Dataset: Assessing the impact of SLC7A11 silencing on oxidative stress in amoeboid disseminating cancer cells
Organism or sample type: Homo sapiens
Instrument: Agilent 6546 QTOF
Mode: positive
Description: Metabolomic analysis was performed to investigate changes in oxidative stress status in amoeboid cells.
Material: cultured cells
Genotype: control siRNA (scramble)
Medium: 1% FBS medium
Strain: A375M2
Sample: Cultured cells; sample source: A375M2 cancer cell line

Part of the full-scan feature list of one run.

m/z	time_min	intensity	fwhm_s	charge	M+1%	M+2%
267.095	15.26	6.2e3	5	-	-	-
359.238	15.26	6.0e3	9	-	-	-
339.176	15.28	6.4e3	5	-	-	-
472.192	15.28	5.2e3	6	-	-	-
355.330	15.29	5.6e3	8	1	38	-
354.336	15.31	5.5e3	19	-	-	-
353.387	15.33	1.2e4	9	1	30	-
418.877	15.33	5.7e3	64	-	-	-
250.176	15.38	2.3e4	10	1	17	-
351.135	15.38	1.3e4	5	1	24	-
373.117	15.38	5.5e3	8	-	-	-
485.233	15.39	9.2e3	9	1	33	-
466.238	15.39	7.0e3	6	-	-	-
353.314	15.39	5.4e3	7	-	-	-
200.236	15.41	1.8e4	5	-	-	-
441.207	15.43	2.3e4	7	1	24	-
244.262	15.44	2.2e4	6	-	-	-
471.217	15.44	1.2e4	21	-	-	-
414.330	15.44	1.1e4	6	1	41	-
254.246	15.44	7.5e3	7	-	-	-
258.278	15.44	5.3e3	5	-	-	-
196.916	15.46	5.4e3	57	-	-	-
227.124	15.48	1.7e4	6	-	-	-
353.155	15.48	7.1e3	5	-	-	-
462.840	15.48	5.4e3	236	-	-	-
301.073	15.53	2.5e4	6	1	25	-
279.092	15.53	1.4e4	6	-	-	-
275.235	15.53	5.7e3	26	-	-	-
320.202	15.54	1.2e4	7	-	-	-
443.230	15.54	1.1e4	6	-	-	-
263.235	15.54	8.1e3	20	-	-	-
280.095	15.54	5.5e3	4	-	-	-
435.152	15.56	2.0e4	11	1	29	-
242.283	15.56	6.2e3	9	-	-	-
426.161	15.58	1.5e4	6	1	22	-
616.172	15.58	7.7e3	10	1	43	-
385.175	15.58	5.2e3	61	-	-	-
469.201	15.59	5.6e3	10	-	-	-
214.927	15.63	8.6e3	16	-	-	-
553.365	15.63	7.3e3	12	-	-	-
441.207	15.63	7.0e3	6	-	-	-
310.270	15.64	5.7e3	5	-	-	-
348.849	15.64	5.5e3	64	-	-	-
475.390	15.66	5.9e3	6	1	35	-
280.862	15.68	5.4e3	52	-	-	-
326.867	15.71	7.1e3	206	-	-	-
367.150	15.71	5.3e3	25	-	-	-
367.133	15.73	1.2e4	7	1	25	-
431.259	15.73	8.0e3	10	-	-	-
402.356	15.73	6.8e3	14	-	-	-
244.262	15.74	1.1e4	6	-	-	-
547.240	15.78	5.8e3	6	-	-	-
628.342	15.79	7.6e3	5	1	37	-
381.187	15.81	2.1e4	8	1	19	-
332.329	15.81	1.3e4	11	1	34	-
322.272	15.81	7.1e3	5	-	-	-
228.267	15.83	1.5e4	6	-	-	-
387.319	15.84	1.2e4	6	1	28	-
387.139	15.84	1.1e4	7	-	-	-
295.090	15.84	7.5e3	6	-	-	-
228.242	15.88	1.2e4	6	-	-	-
280.262	15.89	1.2e4	6	-	-	-
315.299	15.91	1.6e4	6	1	23	-
339.385	15.91	8.4e3	6	-	-	-
391.207	15.93	6.3e3	7	-	-	-
611.243	15.94	1.2e4	7	1	43	-
335.181	15.94	5.5e3	23	-	-	-
773.269	15.96	7.3e3	4	-	-	-
277.139	15.96	5.4e3	11	-	-	-
270.278	15.98	1.0e4	5	-	-	-
354.337	15.98	6.1e3	16	-	-	-
225.195	15.98	5.8e3	6	-	-	-
467.157	15.99	2.1e4	6	1	38	-
475.322	15.99	8.4e3	213	-	-	-
453.206	15.99	5.9e3	19	1	36	-
272.257	16.03	1.6e4	7	1	26	-
244.225	16.03	1.1e4	5	-	-	-
294.239	16.03	7.8e3	6	-	-	-
102.091	16.04	1.8e4	6	-	-	-
389.182	16.04	9.3e3	5	1	30	-
172.168	16.04	5.5e3	9	-	-	-
402.319	16.06	1.7e4	5	-	-	-
563.373	16.06	1.5e4	14	1	27	-
329.315	16.06	1.5e4	6	1	28	-
288.288	16.06	1.0e4	5	-	-	-
363.296	16.08	6.7e3	6	-	-	-
296.182	16.09	1.1e4	6	-	-	-
469.181	16.09	1.0e4	6	1	30	-
337.319	16.13	2.1e4	7	1	26	-
664.198	16.13	5.9e3	13	1	39	-
242.283	16.14	5.6e3	6	-	-	-
277.251	16.16	2.5e4	23	1	24	-
410.371	16.16	1.7e4	5	1	29	-
551.207	16.16	6.7e3	6	-	-	-
346.309	16.18	5.3e3	4	-	-	-
249.156	16.19	6.5e3	99	-	-	-
110.008	16.19	5.5e3	25	-	-	-
341.387	16.21	1.4e4	20	-	-	-
309.083	16.21	1.4e4	5	-	-	-
774.273	16.21	9.7e3	7	-	-	-
389.282	16.21	6.4e3	5	-	-	-
789.244	16.21	6.3e3	5	1	45	-
546.277	16.23	1.0e4	22	1	51	-
339.288	16.24	5.4e3	21	-	-	-
118.086	16.26	7.1e3	43	-	-	-
270.278	16.28	2.6e4	6	1	22	-
538.250	16.28	1.8e4	6	1	41	-
524.295	16.28	1.4e4	18	1	26	-
380.325	16.29	9.4e3	5	1	33	-
455.223	16.31	2.5e4	9	1	29	7
628.198	16.31	8.1e3	7	1	41	-
271.187	16.33	2.1e4	8	1	18	-
486.165	16.33	1.7e4	6	1	38	-
502.141	16.33	6.1e3	6	1	33	-
773.271	16.34	2.3e4	6	1	45	14
342.371	16.34	1.2e4	7	-	-	-
417.280	16.34	6.1e3	14	-	-	-
650.420	16.34	5.2e3	18	1	53	-
555.380	16.36	5.7e3	21	-	-	-
302.304	16.38	1.3e4	5	-	-	-
310.158	16.38	9.6e3	6	1	35	-
293.134	16.38	6.2e3	9	-	-	-
337.161	16.38	5.4e3	7	-	-	-
340.355	16.39	1.9e4	5	1	22	-
348.325	16.39	7.8e3	4	-	-	-
415.405	16.39	7.6e3	93	-	-	-
355.330	16.41	2.4e4	8	1	34	-
329.314	16.41	1.1e4	6	1	26	-
316.319	16.41	6.5e3	10	-	-	-
390.307	16.43	2.3e4	5	1	30	-
113.059	16.43	6.2e3	6	-	-	-
169.096	16.43	5.6e3	6	-	-	-
351.298	16.44	1.5e4	5	-	-	-
323.267	16.44	1.1e4	5	-	-	-
268.261	16.44	7.1e3	8	-	-	-
430.247	16.44	5.9e3	5	-	-	-
228.267	16.44	5.9e3	8	-	-	-
346.308	16.44	5.8e3	6	-	-	-
374.161	16.44	5.6e3	4	-	-	-
277.178	16.46	1.9e4	7	1	21	-
313.320	16.46	1.1e4	8	-	-	-
258.278	16.46	9.6e3	6	-	-	-
105.953	16.46	8.2e3	223	-	-	-
262.143	16.46	8.2e3	6	-	-	-
333.136	16.46	5.9e3	5	-	-	-
195.100	16.46	5.8e3	5	-	-	-
342.371	16.48	1.4e4	5	1	27	-
107.085	16.48	9.2e3	8	-	-	-
135.080	16.48	7.0e3	5	-	-	-
227.127	16.48	6.8e3	5	-	-	-
244.262	16.49	6.6e3	5	-	-	-
545.338	16.54	7.2e3	29	-	-	-
369.345	16.54	5.4e3	9	-	-	-
301.254	16.56	1.0e4	7	-	-	-
272.293	16.56	1.0e4	6	-	-	-
104.106	16.56	8.6e3	37	-	-	-
628.405	16.56	6.0e3	36	2	64	-
523.366	16.56	5.5e3	14	-	-	-
340.355	16.58	1.6e4	5	-	-	-
351.212	16.58	5.2e3	60	-	-	-
304.886	16.59	6.2e3	34	-	-	-
137.095	16.59	5.8e3	12	-	-	-
321.238	16.59	5.5e3	59	-	-	-
544.335	16.61	2.1e4	28	-	-	-
316.319	16.61	8.2e3	6	-	-	-
570.364	16.61	5.6e3	30	-	-	-
309.142	16.63	1.0e4	7	-	-	-
282.278	16.63	9.7e3	5	-	-	-
385.176	16.63	5.8e3	95	-	-	-
419.238	16.64	7.9e3	6	-	-	-
437.191	16.64	7.1e3	6	-	-	-
326.868	16.64	6.2e3	37	-	-	-
504.375	16.66	1.9e4	12	1	27	-
409.145	16.66	1.0e4	12	-	-	-
286.310	16.66	5.7e3	4	-	-	-
505.377	16.66	5.6e3	17	-	-	-
342.371	16.68	2.0e4	5	1	29	-
489.301	16.68	1.1e4	13	1	31	-
169.121	16.69	1.2e4	7	-	-	-
229.142	16.69	1.1e4	10	-	-	-
109.100	16.69	9.5e3	11	-	-	-
539.395	16.69	7.1e3	41	1	34	-
197.116	16.69	6.6e3	7	-	-	-
769.300	16.71	1.5e4	9	1	48	24
341.358	16.71	7.8e3	12	-	-	-
393.207	16.71	6.2e3	202	-	-	-
785.273	16.71	5.4e3	9	1	45	-
323.304	16.73	6.9e3	5	-	-	-
445.179	16.73	5.3e3	14	-	-	-
114.091	16.74	1.2e4	5	-	-	-
447.124	16.74	1.2e4	6	-	-	-
268.273	16.74	8.2e3	6	-	-	-
270.278	16.76	1.8e4	6	-	-	-
226.252	16.76	1.2e4	4	-	-	-
264.897	16.76	1.0e4	225	-	-	-
429.077	16.76	7.2e3	6	-	-	-
338.264	16.76	6.4e3	7	-	-	-
266.282	16.76	5.9e3	4	-	-	-
372.119	16.78	2.6e4	5	1	26	-
348.324	16.78	9.8e3	4	-	-	-
898.318	16.78	6.2e3	7	1	71	-
100.075	16.78	5.9e3	14	-	-	-
569.361	16.79	1.5e4	43	-	-	-
299.181	16.79	1.3e4	7	-	-	-
293.207	16.79	6.6e3	5	-	-	-
628.198	16.79	6.3e3	5	-	-	-
335.218	16.81	8.5e3	15	-	-	-
388.383	16.81	6.0e3	33	-	-	-
353.355	16.83	7.3e3	7	-	-	-
619.197	16.84	1.0e4	5	-	-	-
245.077	16.84	8.9e3	6	-	-	-
149.022	16.84	8.3e3	6	-	-	-
267.279	16.84	6.9e3	5	-	-	-
286.273	16.84	6.1e3	6	-	-	-
201.101	16.84	6.1e3	52	-	-	-
369.346	16.86	2.3e4	5	1	29	-
300.289	16.86	1.2e4	5	-	-	-
348.988	16.86	9.5e3	7	-	-	-
355.331	16.86	6.9e3	4	-	-	-
464.382	16.86	6.8e3	16	-	-	-
445.182	16.86	6.6e3	13	-	-	-
383.181	16.86	5.3e3	4	-	-	-
419.157	16.88	2.6e4	4	1	20	-
395.160	16.88	9.5e3	5	-	-	-
272.293	16.88	9.3e3	4	-	-	-
350.986	16.88	8.3e3	6	-	-	-
346.309	16.88	7.9e3	5	-	-	-
153.054	16.88	5.4e3	6	-	-	-
228.267	16.89	1.7e4	9	1	19	-
349.135	16.89	1.0e4	5	-	-	-
293.173	16.89	9.6e3	7	-	-	-
643.341	16.89	9.4e3	5	-	-	-
423.134	16.91	6.6e3	7	-	-	-
553.092	16.91	6.2e3	5	-	-	-
293.068	16.91	6.0e3	5	-	-	-
232.111	16.93	1.1e4	7	-	-	-
671.492	16.93	7.6e3	5	-	-	-
339.853	16.93	7.3e3	9	-	-	-
340.014	16.93	5.8e3	10	-	-	-
339.599	16.94	1.9e4	9	2	31	-
339.806	16.94	9.1e3	8	-	-	-
339.773	16.94	6.5e3	9	3	90	-
290.283	16.96	2.4e4	8	1	21	-
342.371	16.96	2.1e4	5	1	29	17
713.640	16.96	2.1e4	6	1	55	44
340.557	16.96	1.8e4	6	-	-	-
340.243	16.96	1.7e4	5	3	55	-
256.262	16.96	1.6e4	11	1	24	-
252.267	16.96	1.0e4	8	-	-	-
271.293	16.96	8.6e3	10	-	-	-
339.829	16.96	8.6e3	7	-	-	-
127.122	16.96	8.2e3	8	-	-	-
340.034	16.96	7.4e3	9	-	-	-
126.091	16.96	6.9e3	8	-	-	-
621.415	16.96	6.2e3	14	-	-	-
340.328	16.98	2.7e4	4	-	-	-
340.283	16.98	2.3e4	6	-	-	-
515.280	16.98	2.2e4	23	1	31	-
361.317	16.98	2.2e4	6	1	34	-
340.258	16.98	1.9e4	5	-	-	-
339.644	16.98	1.6e4	9	3	53	-
340.214	16.98	1.5e4	4	1	17	-
340.228	16.98	1.5e4	7	1	24	-
340.128	16.98	1.4e4	6	1	24	-
339.664	16.98	1.4e4	10	3	44	-
340.196	16.98	1.4e4	6	2	43	-
340.173	16.98	1.4e4	7	-	-	-
339.689	16.98	1.3e4	10	-	-	-
310.309	16.98	1.3e4	9	-	-	-
340.148	16.98	1.3e4	7	2	58	-
340.181	16.98	1.2e4	7	-	-	-
224.236	16.98	1.2e4	9	-	-	-
340.155	16.98	1.2e4	7	2	53	-
340.164	16.98	1.1e4	6	2	53	-
268.298	16.98	1.0e4	10	-	-	-
339.964	16.98	9.7e3	8	-	-	-
339.990	16.98	8.3e3	10	-	-	-
340.626	16.98	8.2e3	7	2	41	-
339.783	16.98	8.2e3	9	3	72	-
340.009	16.98	7.7e3	5	-	-	-
340.602	16.98	6.9e3	8	-	-	-
339.897	16.98	6.7e3	10	-	-	-
110.096	16.98	6.5e3	8	-	-	-
339.905	16.98	5.9e3	10	-	-	-
340.222	16.99	9.7e3	7	1	35	-
339.712	16.99	7.0e3	7	-	-	-
339.754	16.99	6.2e3	8	-	-	-
339.816	17.01	6.2e3	6	-	-	-
369.187	17.04	1.1e4	7	-	-	-
326.377	17.04	7.1e3	13	-	-	-
374.324	17.04	6.5e3	5	-	-	-
403.196	17.06	8.1e3	6	-	-	-
519.172	17.06	7.4e3	6	-	-	-
209.152	17.06	6.4e3	6	-	-	-
231.134	17.06	6.0e3	6	-	-	-
365.312	17.08	1.6e4	6	1	25	-
298.309	17.08	1.2e4	5	-	-	-
515.354	17.08	1.2e4	8	1	33	-
277.176	17.08	1.0e4	6	-	-	-
429.180	17.08	1.0e4	5	1	45	-
493.372	17.08	9.6e3	9	-	-	-
575.410	17.08	6.3e3	40	-	-	-
490.359	17.09	2.0e4	4	1	32	-
449.147	17.09	2.0e4	6	1	29	-
316.319	17.09	1.8e4	5	-	-	-
371.325	17.09	1.2e4	7	1	37	-
587.301	17.09	8.4e3	22	-	-	-
468.377	17.09	8.3e3	7	-	-	-
393.307	17.09	8.0e3	8	-	-	-
343.330	17.09	7.7e3	5	-	-	-
427.165	17.09	6.1e3	4	-	-	-
372.309	17.11	6.8e3	5	-	-	-
338.259	17.11	5.9e3	6	-	-	-
309.090	17.13	7.0e3	6	-	-	-
513.264	17.16	1.2e4	10	1	38	-
606.892	17.16	5.8e3	42	-	-	-
416.350	17.18	9.8e3	7	1	39	-
380.254	17.18	8.4e3	5	-	-	-
456.197	17.19	9.4e3	11	-	-	-
898.318	17.19	6.1e3	11	1	47	-
529.200	17.21	5.8e3	8	-	-	-
319.056	17.23	2.0e4	7	1	16	20
427.370	17.24	1.5e4	7	1	17	-
448.349	17.24	9.0e3	9	1	39	-
265.178	17.26	1.3e4	6	1	20	-
315.155	17.26	1.2e4	8	1	31	-
423.196	17.26	6.6e3	6	-	-	-
507.196	17.28	1.3e4	8	1	33	-
242.916	17.28	1.2e4	303	-	-	-
531.384	17.28	7.8e3	25	1	49	-
349.196	17.28	5.3e3	20	-	-	-
412.351	17.29	2.1e4	5	1	27	-
256.298	17.29	1.2e4	6	-	-	-
551.178	17.29	7.7e3	5	-	-	-
467.191	17.29	6.5e3	6	-	-	-
261.144	17.29	5.6e3	6	-	-	-
460.267	17.31	1.9e4	6	1	43	-
281.137	17.31	1.1e4	5	-	-	-
432.236	17.31	1.0e4	6	-	-	-
851.394	17.31	5.7e3	4	-	-	-
848.535	17.31	5.2e3	4	-	-	-
867.366	17.33	9.4e3	4	-	-	-
135.080	17.33	7.0e3	7	-	-	-
604.413	17.33	6.3e3	21	-	-	-
951.592	17.33	6.1e3	6	-	-	-
285.106	17.34	1.1e4	7	-	-	-
293.294	17.34	8.8e3	5	-	-	-
349.181	17.34	6.9e3	190	-	-	-
475.322	17.36	9.6e3	26	-	-	-
225.147	17.36	8.4e3	28	-	-	-
339.299	17.38	1.3e4	5	-	-	-
391.327	17.38	9.8e3	6	-	-	-
286.879	17.38	7.0e3	99	-	-	-
369.345	17.38	5.8e3	6	-	-	-
298.309	17.38	5.7e3	4	-	-	-
487.358	17.39	9.1e3	33	-	-	-
337.320	17.39	8.1e3	5	-	-	-
305.170	17.39	7.5e3	11	-	-	-
220.205	17.39	5.4e3	8	-	-	-
691.968	17.39	5.2e3	29	2	57	-
317.293	17.41	5.2e3	5	-	-	-
329.134	17.43	2.6e4	7	1	19	-
606.391	17.43	1.0e4	41	2	49	-
327.176	17.43	1.0e4	6	-	-	-
439.227	17.43	7.2e3	6	-	-	-
410.372	17.44	6.5e3	8	-	-	-
256.298	17.46	1.8e4	6	-	-	-
409.341	17.46	1.2e4	5	1	38	-
251.125	17.46	7.6e3	7	-	-	-
113.059	17.48	2.3e4	7	-	-	-
433.340	17.49	1.9e4	5	1	34	-
393.150	17.49	1.5e4	7	1	26	-
305.282	17.49	9.9e3	62	-	-	-
334.309	17.49	6.6e3	4	-	-	-
167.106	17.51	2.2e4	6	1	15	-
339.152	17.51	1.2e4	7	-	-	-
227.126	17.51	1.2e4	6	-	-	-
191.105	17.51	7.1e3	6	-	-	-
295.189	17.51	6.3e3	6	-	-	-
153.090	17.51	5.3e3	29	-	-	-
195.100	17.53	2.4e4	6	1	13	-
339.118	17.53	2.3e4	7	1	23	-
103.955	17.53	1.6e4	252	-	-	-
448.215	17.53	1.1e4	5	-	-	-
105.069	17.53	7.9e3	14	-	-	-
117.069	17.53	7.8e3	5	-	-	-
359.145	17.54	2.1e4	5	1	23	-
329.228	17.54	7.7e3	11	-	-	-
399.306	17.54	6.9e3	35	-	-	-
270.314	17.54	6.9e3	5	-	-	-
569.381	17.54	5.6e3	26	-	-	-
469.145	17.54	5.2e3	4	-	-	-
490.288	17.56	1.8e4	6	1	35	-
468.306	17.56	1.7e4	7	1	38	-
104.106	17.56	1.4e4	22	-	-	-
191.142	17.56	1.1e4	8	-	-	-
694.442	17.56	5.5e3	37	-	-	-
529.354	17.58	1.5e4	9	1	41	-
271.077	17.58	9.6e3	5	-	-	-
337.320	17.58	7.8e3	6	-	-	-
